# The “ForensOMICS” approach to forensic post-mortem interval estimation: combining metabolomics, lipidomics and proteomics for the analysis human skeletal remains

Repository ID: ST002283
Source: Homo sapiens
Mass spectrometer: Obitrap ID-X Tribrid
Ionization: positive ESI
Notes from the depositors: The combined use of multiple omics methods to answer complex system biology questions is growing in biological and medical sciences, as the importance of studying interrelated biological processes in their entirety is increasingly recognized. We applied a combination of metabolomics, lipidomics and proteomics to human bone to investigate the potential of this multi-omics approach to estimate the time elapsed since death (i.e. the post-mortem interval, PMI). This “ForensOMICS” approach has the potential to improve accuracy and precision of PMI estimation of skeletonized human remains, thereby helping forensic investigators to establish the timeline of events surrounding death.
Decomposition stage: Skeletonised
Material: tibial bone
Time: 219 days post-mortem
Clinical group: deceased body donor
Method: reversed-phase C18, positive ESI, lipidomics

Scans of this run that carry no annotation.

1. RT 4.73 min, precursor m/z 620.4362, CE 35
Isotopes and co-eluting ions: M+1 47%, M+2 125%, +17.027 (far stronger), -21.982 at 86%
large: 620.441 | medium: 603.410	277.216	233.189	227.200	145.026	133.085	121.064	93.069	89.059

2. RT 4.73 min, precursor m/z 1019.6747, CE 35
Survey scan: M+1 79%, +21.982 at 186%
large: 582.291	564.281 | medium: 554.296	417.212	389.218	330.181	318.144	300.134	207.112	120.080

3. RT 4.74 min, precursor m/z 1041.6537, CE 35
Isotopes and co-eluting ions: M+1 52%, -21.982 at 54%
large: 1041.655 | medium: 894.589	648.469 | small: 850.568	848.583	795.520	751.497	749.515	694.473	352.162

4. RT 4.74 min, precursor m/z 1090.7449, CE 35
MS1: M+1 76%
large: 582.291 | medium: 596.307	578.293	564.282	417.212	389.218	318.144	300.133	207.112	120.080

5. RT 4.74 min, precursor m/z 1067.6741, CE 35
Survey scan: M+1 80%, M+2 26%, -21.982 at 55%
large: 1067.674 | medium: 920.606	674.486 | small: 1023.642	874.600	821.541	775.530	720.493	604.272	573.424

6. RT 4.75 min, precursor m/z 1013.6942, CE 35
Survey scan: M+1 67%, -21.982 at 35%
large: 1013.696 | medium: 969.673 | small: 685.737	562.605	555.211	407.070	259.093	254.883	206.216	162.908

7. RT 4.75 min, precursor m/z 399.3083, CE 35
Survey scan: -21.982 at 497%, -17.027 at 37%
large: 399.308 | small: 344.701	337.944	300.835	296.295	132.851	129.054

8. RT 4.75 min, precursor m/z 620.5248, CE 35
large: 620.523	603.409	602.487	414.991	277.216	233.189	227.200	165.091	133.086	89.059

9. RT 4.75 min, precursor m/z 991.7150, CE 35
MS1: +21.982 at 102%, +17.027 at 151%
large: 991.714	973.709	640.329	607.184	558.323	540.315 | medium: 498.502	249.960	213.869	112.075

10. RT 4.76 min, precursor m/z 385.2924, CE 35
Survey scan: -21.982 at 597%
large: 385.293 | medium: 342.212	324.327	311.729	299.192	215.890	209.998	199.821	117.091	71.902

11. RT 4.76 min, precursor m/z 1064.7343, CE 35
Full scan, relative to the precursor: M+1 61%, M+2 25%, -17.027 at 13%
large: 582.291 | medium: 596.307	564.279	527.288	417.213	389.218	318.144	300.133	207.112	120.080

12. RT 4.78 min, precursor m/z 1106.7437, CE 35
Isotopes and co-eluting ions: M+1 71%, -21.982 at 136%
large: 1106.743 | medium: 959.677 | small: 1062.724	846.592	838.472	800.589	699.540	600.472	122.975	122.969

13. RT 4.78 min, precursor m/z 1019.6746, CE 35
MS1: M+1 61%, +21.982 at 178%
large: 582.291	564.280 | medium: 596.306	578.296	554.297	417.214	389.218	318.144	207.112	120.080

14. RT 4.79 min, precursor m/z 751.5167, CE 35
large: 751.518 | small: 523.415	462.680	419.915	405.756	290.351	255.759	245.186	216.879	86.096

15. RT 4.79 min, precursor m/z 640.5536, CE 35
large: 577.445	567.482	469.167	381.142	341.343	273.191	250.180	159.117	133.086	89.059

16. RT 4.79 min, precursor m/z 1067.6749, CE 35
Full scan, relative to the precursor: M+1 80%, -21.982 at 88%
large: 1067.674 | medium: 920.604	821.540 | small: 1049.668	874.598	777.513	775.530	759.541	745.354	674.486

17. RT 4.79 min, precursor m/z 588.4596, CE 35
large: 304.139	274.029	262.887	167.809	98.882	89.059	86.986	78.874

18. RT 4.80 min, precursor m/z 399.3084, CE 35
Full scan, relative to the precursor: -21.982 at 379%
large: 399.308 | small: 318.845	296.294	240.275	178.061	113.051

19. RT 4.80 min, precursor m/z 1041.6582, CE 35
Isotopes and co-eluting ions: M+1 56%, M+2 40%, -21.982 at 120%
large: 1041.648 | medium: 894.584 | small: 997.627	956.580	848.579	795.519	648.466	604.268	358.136	352.162

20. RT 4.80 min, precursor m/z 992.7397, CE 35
large: 936.765	834.137	689.657	306.030	273.762	237.131	164.202	155.074	135.021	129.120

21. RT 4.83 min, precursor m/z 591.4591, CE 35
large: 573.473	528.441	353.255	352.251	335.244	334.241	287.938	224.143 | medium: 83.049

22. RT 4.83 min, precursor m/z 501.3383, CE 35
large: 501.339 | medium: 438.715	375.303	319.136	178.217 | small: 290.021	132.863	96.904	73.086

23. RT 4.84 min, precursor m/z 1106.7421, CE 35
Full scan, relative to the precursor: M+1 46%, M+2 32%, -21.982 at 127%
large: 1106.743 | medium: 959.674	600.471 | small: 1088.734	913.674	846.591	802.562	800.587	784.593	699.539

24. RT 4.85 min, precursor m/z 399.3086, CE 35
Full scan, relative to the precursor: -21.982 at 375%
large: 399.308 | small: 334.350	296.294	267.317	241.872	241.770	116.863	110.092	88.904	79.889

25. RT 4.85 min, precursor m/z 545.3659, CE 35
large: 545.364 | medium: 270.773	93.874

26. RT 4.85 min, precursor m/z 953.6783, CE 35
large: 953.673 | medium: 933.769	533.765	342.719	261.127	180.973	142.142	133.085

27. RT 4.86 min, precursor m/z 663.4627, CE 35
large: 663.466 | medium: 607.393	495.267	439.205	383.142 | small: 551.325	463.821	327.079	275.214	87.886

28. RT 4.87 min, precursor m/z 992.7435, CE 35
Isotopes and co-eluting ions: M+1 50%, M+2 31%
large: 737.486	681.096	495.931	490.014	191.892	150.066	145.079	120.833

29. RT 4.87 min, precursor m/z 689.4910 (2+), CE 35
large: 691.538	184.073 | medium: 173.462 | small: 691.464	125.000

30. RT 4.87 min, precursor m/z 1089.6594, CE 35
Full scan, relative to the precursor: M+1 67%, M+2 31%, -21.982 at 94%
large: 1089.658 | medium: 942.593	843.523	696.468 | small: 1020.900	896.583	797.519	742.480	601.730	502.005

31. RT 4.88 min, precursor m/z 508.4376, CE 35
large: 464.362	463.379	445.366	208.991	142.158	133.086	109.909	89.059	74.096	71.085

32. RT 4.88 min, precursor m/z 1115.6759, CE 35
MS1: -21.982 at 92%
large: 1115.674 | medium: 968.606 | small: 1071.652	922.602	909.763	869.542	823.539	604.273	400.162	123.967

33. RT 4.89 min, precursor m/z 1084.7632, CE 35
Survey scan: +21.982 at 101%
large: 996.454	943.654	662.392	644.381	643.377	583.295	582.293	498.402	353.204	271.020

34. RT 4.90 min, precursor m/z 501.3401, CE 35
large: 501.338 | medium: 319.138

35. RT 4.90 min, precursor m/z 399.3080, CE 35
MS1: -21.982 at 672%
large: 399.308 | medium: 297.739	266.750	263.807	111.044	101.059

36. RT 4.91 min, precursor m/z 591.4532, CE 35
large: 591.451	573.440	147.091 | medium: 506.358	221.140	158.828	93.038	86.978

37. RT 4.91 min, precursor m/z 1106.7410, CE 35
large: 1106.742 | medium: 654.263	644.596	470.258	435.278	365.769	296.762	156.061	151.932	135.905

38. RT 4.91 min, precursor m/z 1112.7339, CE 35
large: 583.295	582.292	120.080 | medium: 781.930	600.308	567.169	439.100	321.997	221.056	166.020

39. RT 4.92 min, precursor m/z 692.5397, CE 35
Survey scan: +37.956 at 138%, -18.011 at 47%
large: 184.073 | medium: 692.542	465.416	377.861	220.125	218.811	185.076	151.926	124.999	86.096

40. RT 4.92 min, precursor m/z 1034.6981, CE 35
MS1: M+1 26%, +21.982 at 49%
large: 799.442	597.311	596.307	578.295	120.081 | medium: 579.302	521.733	417.182	318.144	227.098

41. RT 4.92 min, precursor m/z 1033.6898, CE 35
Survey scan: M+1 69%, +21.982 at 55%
large: 596.307	578.295 | medium: 431.229	403.234	336.172	318.144	300.134	207.112	189.102	120.080

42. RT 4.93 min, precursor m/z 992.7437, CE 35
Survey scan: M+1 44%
large: 586.167	426.395	406.465	401.940	385.702	384.383	281.993	133.085	130.120	123.126

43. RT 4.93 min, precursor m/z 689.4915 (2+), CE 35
large: 691.537	184.073 | medium: 173.461 | small: 968.401	777.674	622.401	577.646	512.901	257.708	133.085

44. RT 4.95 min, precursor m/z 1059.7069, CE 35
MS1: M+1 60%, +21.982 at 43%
large: 596.306	578.296 | medium: 1032.741	768.856	431.229	403.235	318.144	300.134	207.112	120.080

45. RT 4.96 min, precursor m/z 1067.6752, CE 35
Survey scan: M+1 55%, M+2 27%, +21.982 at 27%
large: 997.623	966.836	960.653	884.533	737.470	583.294	573.394	565.281	362.153	120.080

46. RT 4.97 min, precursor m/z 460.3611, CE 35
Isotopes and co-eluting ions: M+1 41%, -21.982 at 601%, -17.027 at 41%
large: 460.361 | medium: 443.358 | small: 398.379	384.362	204.943	140.946	114.148	89.059	70.023

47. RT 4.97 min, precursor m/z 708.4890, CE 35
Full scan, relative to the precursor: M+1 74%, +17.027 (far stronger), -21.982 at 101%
large: 708.499	691.466	663.458	607.395	551.332	495.270	439.206	227.202	89.060 | medium: 133.086

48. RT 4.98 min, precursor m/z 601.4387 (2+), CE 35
large: 173.459 | medium: 697.666	416.256	324.552	307.403	236.944	197.446	177.111	134.089	133.085

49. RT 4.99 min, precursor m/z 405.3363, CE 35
large: 405.337	139.038 | medium: 306.852	291.311	164.921	66.048

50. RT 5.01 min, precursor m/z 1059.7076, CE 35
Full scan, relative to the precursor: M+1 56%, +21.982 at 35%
large: 596.307	578.295 | medium: 1059.712	582.293	465.211	431.227	318.144	243.901	207.113	120.080

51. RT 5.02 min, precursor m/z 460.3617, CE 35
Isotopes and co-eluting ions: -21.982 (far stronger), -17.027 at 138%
large: 460.361 | medium: 443.358	442.352	398.379	398.269	383.959	341.169	336.873	179.976	171.072

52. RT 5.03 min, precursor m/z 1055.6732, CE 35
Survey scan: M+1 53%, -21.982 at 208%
large: 1055.673 | medium: 908.602	795.528 | small: 696.218	616.997	538.557	420.883	290.084	234.933	210.966

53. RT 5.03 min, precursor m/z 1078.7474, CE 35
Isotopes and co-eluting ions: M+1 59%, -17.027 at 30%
large: 596.307	582.291	564.281	120.080 | medium: 1060.989	933.998	688.637	578.295	557.079	358.948

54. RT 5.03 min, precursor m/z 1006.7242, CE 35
large: 1006.719	989.697	963.714	559.318	542.292 | medium: 913.265	482.924	459.258	425.878	266.858

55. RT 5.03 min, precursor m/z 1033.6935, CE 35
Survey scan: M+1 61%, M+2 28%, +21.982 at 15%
large: 596.307	582.290	564.279 | medium: 896.149	578.296	417.214	318.144	235.108	207.112	120.080

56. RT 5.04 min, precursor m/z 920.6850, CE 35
large: 597.373	571.752	501.016	250.917	162.814	133.086	95.068

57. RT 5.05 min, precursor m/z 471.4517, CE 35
large: 462.238	453.391	436.488	379.205	356.656	245.043	244.226	226.216	209.190	89.059

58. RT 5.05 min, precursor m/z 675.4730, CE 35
large: 429.915	391.802	365.861	357.159	350.380	269.301	189.093	134.172	133.086	89.059

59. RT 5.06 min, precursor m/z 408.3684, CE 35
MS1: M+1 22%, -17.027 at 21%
large: 277.878	271.178	241.217	195.123	149.902	132.871	107.960

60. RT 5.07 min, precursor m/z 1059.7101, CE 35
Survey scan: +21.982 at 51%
large: 1059.708	941.726	897.680	596.306	582.289	578.295	568.112	564.278	207.113	120.080

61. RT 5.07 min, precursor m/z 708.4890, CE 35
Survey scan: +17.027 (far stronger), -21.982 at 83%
large: 708.499	663.459	607.396	551.330	495.269	439.207	227.202 | medium: 383.144	177.113	133.087

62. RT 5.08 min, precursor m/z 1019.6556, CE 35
large: 991.657	460.519	443.101	250.838	231.137	216.271	207.014	183.839	159.091	136.075

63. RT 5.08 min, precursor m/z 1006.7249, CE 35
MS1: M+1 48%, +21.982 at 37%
large: 1006.725	969.636	963.710	724.934	708.765	559.320	542.291	410.763	403.080	189.133

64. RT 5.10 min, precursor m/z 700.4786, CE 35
large: 276.269	177.113	133.086	89.060 | medium: 623.476	505.500	364.795	196.176	109.976	105.066

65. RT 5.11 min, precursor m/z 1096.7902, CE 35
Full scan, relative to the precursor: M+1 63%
large: 675.407	657.394	596.306	526.174	493.304	412.403	386.380	234.858	121.956	120.081

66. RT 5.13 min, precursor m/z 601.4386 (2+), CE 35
large: 173.464	173.454	133.085 | medium: 865.150	708.964	636.783	416.256	369.577	227.573	177.112

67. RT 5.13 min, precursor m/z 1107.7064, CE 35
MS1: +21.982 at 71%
large: 596.307	578.297	120.080 | medium: 942.631	860.539	523.021	412.902	406.702	403.234	193.131

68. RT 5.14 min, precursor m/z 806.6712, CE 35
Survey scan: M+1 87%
large: 640.183	589.220	531.619	133.085	129.824	126.031	120.109	108.925	89.060

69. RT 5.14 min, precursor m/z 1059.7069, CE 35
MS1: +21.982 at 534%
large: 596.306	578.293 | medium: 863.067	507.434	480.678	420.077	235.109	212.116	182.126	120.080

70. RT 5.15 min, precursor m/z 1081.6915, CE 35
large: 919.527	786.221	646.815	598.311	597.308	596.304	580.303	475.659	330.058	120.080

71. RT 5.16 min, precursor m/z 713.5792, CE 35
large: 618.539	367.992	310.716	259.247	140.889	140.875	89.060

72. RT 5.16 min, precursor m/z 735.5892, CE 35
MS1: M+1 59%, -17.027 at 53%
large: 611.375	412.854	317.125	305.683	245.043	232.174	231.170	162.044	133.085	86.096

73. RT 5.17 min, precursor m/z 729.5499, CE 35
large: 729.555 | medium: 712.563	708.502	630.485	616.471	517.398	290.238	133.086	100.040	89.060

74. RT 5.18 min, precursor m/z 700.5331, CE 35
large: 520.476	502.466	276.270	89.060 | medium: 683.532	682.527	259.242	133.086	96.081	87.044

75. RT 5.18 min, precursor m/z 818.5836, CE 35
large: 480.771	359.212	302.916	274.080	268.013	263.704	239.247	211.048	211.034	164.107

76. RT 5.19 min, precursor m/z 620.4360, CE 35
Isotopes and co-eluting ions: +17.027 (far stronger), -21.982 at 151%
large: 620.441	603.410	277.215	133.085	89.059 | medium: 532.425	433.219	338.682	227.200	121.064

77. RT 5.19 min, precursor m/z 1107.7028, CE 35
large: 596.307	578.296	120.080 | medium: 733.255	691.373	575.962	547.491	362.257	272.250

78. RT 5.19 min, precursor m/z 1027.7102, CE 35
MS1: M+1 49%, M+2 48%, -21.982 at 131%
large: 1027.712 | medium: 983.686 | small: 1009.698	965.672	955.695	886.630	618.168	562.297	436.219	341.269

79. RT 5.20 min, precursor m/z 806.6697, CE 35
large: 642.618	281.869	173.990	167.129	100.951	99.887	89.059

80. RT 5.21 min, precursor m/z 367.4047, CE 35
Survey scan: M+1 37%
large: 367.405 | medium: 173.466	173.457 | small: 267.453	122.120	74.867	73.563	66.638

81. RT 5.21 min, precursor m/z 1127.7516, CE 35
large: 758.531	596.306	583.296	397.206	271.098	121.984	120.080	114.972

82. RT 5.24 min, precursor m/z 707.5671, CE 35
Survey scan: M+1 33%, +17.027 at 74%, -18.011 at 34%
large: 647.429	484.301	449.411	300.921	261.023	236.763	231.170	184.074	140.133	86.097

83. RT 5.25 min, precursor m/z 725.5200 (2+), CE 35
large: 173.464	173.455 | medium: 1057.885	753.643	451.431	307.330	292.530	254.730	183.850	133.086

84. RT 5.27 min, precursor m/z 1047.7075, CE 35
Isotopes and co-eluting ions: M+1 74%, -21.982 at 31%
large: 596.307	578.296 | medium: 568.310	550.302	431.230	318.144	300.134	207.113	187.144	120.080

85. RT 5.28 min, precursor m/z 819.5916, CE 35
large: 819.603	595.769	586.503	532.991	522.992	443.503	177.112	174.836	162.133	89.059

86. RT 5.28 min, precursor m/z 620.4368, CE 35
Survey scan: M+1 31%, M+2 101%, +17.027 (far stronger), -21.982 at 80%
large: 620.439	603.410	277.216	133.085	89.059 | medium: 291.326	227.200	177.112	165.091	87.044

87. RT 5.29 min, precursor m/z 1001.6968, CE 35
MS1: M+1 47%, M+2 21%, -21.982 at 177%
large: 1001.696 | medium: 957.670 | small: 983.692	973.705	939.664	929.677	913.646	864.233	834.322	176.947

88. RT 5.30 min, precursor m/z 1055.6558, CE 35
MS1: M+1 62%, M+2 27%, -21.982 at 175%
large: 1055.653 | medium: 984.618	938.611	871.530	724.462 | small: 825.522	678.462	561.401	523.574	273.274

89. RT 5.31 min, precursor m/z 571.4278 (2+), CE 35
large: 555.436	173.462	147.360	133.086 | medium: 573.360	371.228	221.138	178.115	177.112	147.350

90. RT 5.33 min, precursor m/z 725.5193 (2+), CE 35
large: 173.459	133.085 | medium: 725.519	658.444	514.377	435.866	385.369	306.022	221.137	177.112

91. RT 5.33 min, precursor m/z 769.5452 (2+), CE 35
large: 173.467	173.457	133.086 | medium: 1358.683	921.944	848.203	800.907	626.850	221.138	177.112

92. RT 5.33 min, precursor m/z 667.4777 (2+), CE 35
large: 177.112	173.466	173.457	147.362	147.352	133.085 | medium: 323.089	147.381	147.342	147.333

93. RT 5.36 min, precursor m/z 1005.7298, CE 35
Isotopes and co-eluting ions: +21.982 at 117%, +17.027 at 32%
large: 1005.739	558.325	540.312	322.982	243.888	234.010	209.970 | medium: 126.983	112.075	102.932

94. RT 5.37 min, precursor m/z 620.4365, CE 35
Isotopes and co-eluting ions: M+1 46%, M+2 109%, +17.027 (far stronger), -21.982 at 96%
large: 620.440 | medium: 603.409	522.524	512.947	491.286	421.104	277.216	233.189	133.086	89.059

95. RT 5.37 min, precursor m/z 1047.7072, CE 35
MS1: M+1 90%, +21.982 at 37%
large: 752.723	596.308	582.291	475.975	318.144	289.941	228.112	120.081 | medium: 937.396	568.491

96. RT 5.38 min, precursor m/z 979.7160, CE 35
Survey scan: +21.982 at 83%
large: 979.712	961.698	558.323	540.314 | medium: 642.432	302.678	276.833	267.720	214.118	211.198

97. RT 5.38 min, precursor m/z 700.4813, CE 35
large: 383.406	133.087	89.060	87.044 | medium: 683.534	582.763	521.948	182.863	177.113

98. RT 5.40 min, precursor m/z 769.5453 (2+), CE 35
large: 656.496	177.112	173.464	173.455	133.085 | medium: 970.785	657.501	543.413	341.341	221.137

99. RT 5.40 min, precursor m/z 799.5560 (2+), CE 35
large: 177.112	173.463	133.085 | medium: 1224.754	1112.931	799.559	305.508	226.826	221.137	173.454

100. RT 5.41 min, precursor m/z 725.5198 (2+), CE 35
large: 537.486	173.465	173.455	133.086 | medium: 1171.233	563.261	550.478	275.067	273.637	177.112
